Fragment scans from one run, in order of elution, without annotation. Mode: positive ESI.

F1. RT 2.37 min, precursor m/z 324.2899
very strong (50-100%):
149.0219 324.2851
strong (20-50%):
205.0832 279.1565 307.2600
medium (5-20%):
147.1133 263.9857
weak (0-5%):
81.0698 101.0610

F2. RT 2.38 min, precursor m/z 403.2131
very strong (50-100%):
321.2087 403.2126
medium (5-20%):
339.2205 343.2014 345.2083 362.2357
weak (0-5%):
284.2650 384.9478

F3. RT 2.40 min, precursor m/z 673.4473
very strong (50-100%):
490.3565 614.3488
strong (20-50%):
613.4123 613.4670 656.5024 671.2409
medium (5-20%):
133.0859 489.3479 548.0300 560.0644 613.3535 635.2513 637.3367 656.3330

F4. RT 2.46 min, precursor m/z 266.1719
very strong (50-100%):
266.1728
strong (20-50%):
149.0221 150.0261
weak (0-5%):
65.0387 97.1033 101.0577 121.0287 206.0933 249.1767

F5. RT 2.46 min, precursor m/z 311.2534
very strong (50-100%):
282.2788 311.2525
medium (5-20%):
162.1287 294.1797

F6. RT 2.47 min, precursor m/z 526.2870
very strong (50-100%):
465.2350 526.2878
medium (5-20%):
184.0733 508.3648
weak (0-5%):
104.1066 167.9788 185.0762 186.0769

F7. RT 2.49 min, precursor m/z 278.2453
very strong (50-100%):
149.0222
medium (5-20%):
121.0286 205.0835 278.2452

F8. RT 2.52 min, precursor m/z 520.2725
very strong (50-100%):
520.2760
strong (20-50%):
459.2197
medium (5-20%):
477.2360 479.2015
weak (0-5%):
136.9293 192.9593 242.2852 308.2648 321.2110 403.1790 421.2003 476.3828 489.7410 497.2059

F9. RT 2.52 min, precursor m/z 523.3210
very strong (50-100%):
403.2132 523.3212
strong (20-50%):
463.2193 481.2309
medium (5-20%):
184.0724 463.1386 463.3041
weak (0-5%):
185.0825 521.7328

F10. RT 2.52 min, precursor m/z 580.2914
very strong (50-100%):
459.2184 520.2697
strong (20-50%):
477.2291 580.2933
medium (5-20%):
323.2292 439.3428 464.2437 519.2437 538.2845
weak (0-5%):
192.9553 301.1410 302.1430 519.1730

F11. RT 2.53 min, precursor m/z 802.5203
very strong (50-100%):
520.2699 802.5282
strong (20-50%):
459.2178 741.4762
medium (5-20%):
283.2616 477.2250 701.4513 742.2796
weak (0-5%):
538.2847 582.2573 742.3119

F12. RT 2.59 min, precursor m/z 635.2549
very strong (50-100%):
408.2964 494.3968
strong (20-50%):
337.1593 523.1769 579.2323 617.4020
medium (5-20%):
184.0700 353.2657 575.1617

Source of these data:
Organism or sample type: Homo sapiens
Dose: 200 uM
Material: cells
Treatment: oleic acid
Method: QTOF positive mode
Genotype: GCKR knockdown
Medium: delipidated serum DMEM
Time: 24 h
Strain: Huh7 Lok cell line
Dataset: Metabolomics Workbench ST000685 - GNPS - Lipidomics analysis for human liver cell lines
Accession: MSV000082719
